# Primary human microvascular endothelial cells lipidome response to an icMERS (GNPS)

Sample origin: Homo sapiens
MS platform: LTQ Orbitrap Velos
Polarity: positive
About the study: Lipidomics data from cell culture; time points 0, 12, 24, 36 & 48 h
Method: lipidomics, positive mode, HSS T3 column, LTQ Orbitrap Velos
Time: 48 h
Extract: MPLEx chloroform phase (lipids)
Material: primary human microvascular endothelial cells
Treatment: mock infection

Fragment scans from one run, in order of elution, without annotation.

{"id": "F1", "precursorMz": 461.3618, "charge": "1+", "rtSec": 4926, "x": [83.070, 85.098, 99.051, 113.111, 141.072, 148.996, 155.103, 289.083, 301.316, 303.111, 307.157, 321.194, 403.298, 443.402], "ab": [6, 40, 41, 7, 70, 11, 63, 100, 4, 76, 43, 32, 6, 3]}

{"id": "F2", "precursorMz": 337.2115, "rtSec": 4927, "x": [101.072, 145.145, 163.164, 179.126, 183.202, 213.032, 253.293, 263.782, 278.245, 292.245, 301.769, 309.258, 319.230, 320.303], "ab": [5, 14, 10, 7, 8, 8, 4, 5, 4, 12, 9, 11, 100, 15]}

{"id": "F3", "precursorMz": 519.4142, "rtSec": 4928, "x": [283.283, 360.112, 371.759, 443.303, 445.429, 456.426, 459.174, 461.309, 484.265, 489.251, 501.561, 502.319, 503.295, 504.903], "ab": [19, 20, 23, 33, 23, 43, 37, 50, 17, 21, 100, 49, 37, 26]}

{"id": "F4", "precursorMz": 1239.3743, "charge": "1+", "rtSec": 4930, "x": [293.190, 505.578, 648.545, 743.949, 824.874, 906.137, 970.341, 1084.811, 1086.650, 1097.474, 1188.811, 1221.371, 1222.255, 1223.460], "ab": [10, 17, 19, 44, 24, 31, 11, 12, 11, 12, 9, 41, 100, 26]}

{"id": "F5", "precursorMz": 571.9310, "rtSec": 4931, "x": [283.153, 411.504, 423.680, 431.216, 432.238, 487.056, 512.328, 513.340, 514.476, 553.486, 554.578, 555.524, 563.060, 564.014], "ab": [17, 16, 13, 69, 22, 14, 12, 19, 18, 24, 92, 38, 100, 48]}

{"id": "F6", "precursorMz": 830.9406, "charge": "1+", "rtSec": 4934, "x": [184.074, 830.942], "ab": [1, 100]}

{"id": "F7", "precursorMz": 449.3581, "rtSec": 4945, "x": [85.009, 86.091, 141.112, 142.163, 149.026, 150.026, 289.184, 290.194, 291.248, 308.232, 309.295, 391.276, 431.352, 432.303], "ab": [36, 22, 100, 69, 7, 5, 30, 86, 98, 33, 37, 6, 9, 6]}

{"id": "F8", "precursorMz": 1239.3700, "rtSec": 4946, "x": [768.286, 823.997, 897.026, 928.994, 940.100, 967.965, 1051.462, 1153.967, 1175.125, 1197.337, 1203.443, 1209.492, 1221.419, 1222.510], "ab": [6, 8, 5, 12, 5, 15, 7, 7, 12, 26, 10, 13, 7, 100]}

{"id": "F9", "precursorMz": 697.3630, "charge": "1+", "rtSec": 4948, "x": [305.351, 311.238, 323.309, 340.067, 340.771, 483.368, 526.090, 552.723, 566.553, 580.770, 639.695, 678.609, 679.468, 680.445], "ab": [17, 16, 100, 26, 8, 6, 6, 12, 7, 28, 7, 15, 54, 75]}

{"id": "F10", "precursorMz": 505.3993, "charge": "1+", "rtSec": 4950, "x": [239.247, 318.255, 341.237, 378.939, 387.023, 393.436, 418.169, 431.341, 445.139, 470.264, 487.595, 488.455, 489.258, 496.985], "ab": [11, 12, 17, 32, 19, 13, 14, 20, 38, 11, 100, 60, 12, 14]}

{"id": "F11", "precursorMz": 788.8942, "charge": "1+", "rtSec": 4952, "x": [184.073, 256.300, 284.331, 285.335, 312.363, 788.894], "ab": [4, 1, 11, 1, 1, 100]}

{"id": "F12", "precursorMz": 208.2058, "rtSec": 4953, "x": [207.195, 208.146, 208.170, 208.206, 208.238], "ab": [1, 1, 21, 100, 1]}

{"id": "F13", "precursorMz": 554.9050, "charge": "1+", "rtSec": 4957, "x": [269.263, 467.472, 469.313, 470.380, 481.672, 495.328, 497.182, 536.686, 537.838, 538.444], "ab": [2, 2, 4, 3, 3, 3, 4, 13, 100, 6]}

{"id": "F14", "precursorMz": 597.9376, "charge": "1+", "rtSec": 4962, "x": [157.084, 211.204, 493.590, 505.581, 537.591, 538.397, 539.260, 540.554, 560.766, 561.995, 563.678, 579.551, 580.508, 581.556], "ab": [10, 13, 9, 11, 31, 23, 16, 31, 14, 17, 22, 100, 55, 34]}

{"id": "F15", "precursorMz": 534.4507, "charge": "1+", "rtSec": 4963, "x": [99.066, 109.143, 272.283, 282.925, 299.281, 322.914, 359.038, 390.856, 415.861, 416.860, 465.665, 474.872, 475.874, 532.389], "ab": [11, 8, 9, 11, 10, 11, 10, 14, 39, 12, 11, 100, 14, 9]}

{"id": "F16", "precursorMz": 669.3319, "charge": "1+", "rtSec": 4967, "x": [295.359, 340.030, 383.338, 436.098, 534.954, 538.801, 550.950, 552.689, 609.556, 611.476, 627.277, 650.628, 651.717, 652.431], "ab": [100, 34, 5, 5, 7, 9, 17, 27, 10, 8, 4, 17, 31, 94]}

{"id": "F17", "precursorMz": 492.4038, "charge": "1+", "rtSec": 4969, "x": [135.106, 270.245, 271.273, 391.051, 407.295, 432.258, 433.447, 434.423, 447.437, 448.402, 458.371, 474.708, 475.503, 484.461], "ab": [13, 18, 13, 13, 17, 14, 51, 26, 100, 16, 13, 51, 73, 13]}

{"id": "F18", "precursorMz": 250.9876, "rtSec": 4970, "x": [176.053, 223.977, 241.988, 250.988], "ab": [4, 19, 82, 100]}

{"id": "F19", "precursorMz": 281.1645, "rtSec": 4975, "x": [109.102, 149.023, 150.027, 151.028, 168.876, 176.227, 204.139, 246.871, 281.162], "ab": [10, 67, 98, 100, 11, 8, 9, 11, 20]}

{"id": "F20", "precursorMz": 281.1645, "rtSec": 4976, "x": [149.031, 150.019, 150.989, 205.075, 206.053, 207.054, 245.291, 263.303], "ab": [8, 16, 15, 22, 47, 100, 3, 10]}

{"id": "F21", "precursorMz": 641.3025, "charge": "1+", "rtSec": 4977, "x": [267.233, 283.328, 284.142, 340.067, 472.576, 497.410, 504.526, 524.683, 547.858, 580.765, 583.525, 606.556, 623.183, 624.265], "ab": [56, 6, 5, 18, 5, 6, 4, 10, 4, 6, 5, 5, 19, 100]}

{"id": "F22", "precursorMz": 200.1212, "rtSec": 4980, "x": [58.062, 59.908, 96.093, 112.110, 158.052, 159.067, 160.043, 166.168, 177.050], "ab": [24, 49, 36, 41, 33, 100, 76, 40, 16]}

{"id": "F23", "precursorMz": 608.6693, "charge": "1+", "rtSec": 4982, "x": [296.319, 297.330, 352.390, 552.476, 590.706, 591.692], "ab": [19, 4, 27, 5, 100, 62]}

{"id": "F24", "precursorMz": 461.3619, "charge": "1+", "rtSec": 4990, "x": [85.073, 99.058, 141.108, 148.985, 155.133, 289.070, 301.232, 303.107, 307.136, 321.169, 403.227, 443.459, 444.405], "ab": [33, 40, 75, 11, 58, 100, 2, 72, 39, 27, 3, 5, 2]}

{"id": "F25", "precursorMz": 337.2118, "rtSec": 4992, "x": [183.138, 210.254, 211.148, 219.057, 221.146, 238.217, 253.285, 263.325, 277.290, 278.150, 281.031, 293.110, 309.275, 319.328], "ab": [12, 16, 14, 14, 14, 28, 12, 16, 24, 10, 12, 12, 21, 100]}

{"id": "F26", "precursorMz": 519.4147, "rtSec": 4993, "x": [255.191, 353.331, 377.176, 429.384, 431.365, 432.458, 459.312, 460.096, 461.531, 474.385, 475.368, 483.419, 501.482, 502.223], "ab": [17, 21, 17, 20, 22, 17, 17, 22, 23, 20, 15, 16, 100, 51]}

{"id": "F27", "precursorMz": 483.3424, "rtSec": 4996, "x": [227.165, 309.186, 329.281, 342.286, 343.290, 356.396, 363.760, 423.285, 424.072, 425.213, 441.480, 465.464, 466.469, 475.293], "ab": [20, 10, 37, 11, 22, 11, 9, 39, 18, 24, 9, 100, 83, 35]}

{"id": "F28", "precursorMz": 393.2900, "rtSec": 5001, "x": [149.140, 150.084, 151.074, 155.066, 167.030, 168.083, 263.231, 279.327, 280.149, 281.211, 333.221, 335.395, 375.423, 376.287], "ab": [59, 47, 39, 17, 11, 18, 12, 10, 48, 62, 15, 10, 42, 100]}

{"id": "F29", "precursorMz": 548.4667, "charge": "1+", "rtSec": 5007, "x": [237.185, 264.317, 280.211, 306.135, 367.736, 408.694, 461.347, 488.367, 489.783, 490.416, 519.207, 530.595, 531.546, 541.053], "ab": [14, 35, 13, 14, 16, 31, 15, 37, 14, 77, 18, 96, 100, 26]}

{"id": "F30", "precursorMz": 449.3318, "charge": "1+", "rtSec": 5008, "x": [141.095, 149.098, 150.095, 289.277, 290.170, 291.169, 308.252, 309.287, 326.356, 391.327, 393.252, 413.442, 431.481, 432.317], "ab": [85, 14, 7, 26, 84, 100, 41, 52, 5, 5, 5, 5, 10, 5]}
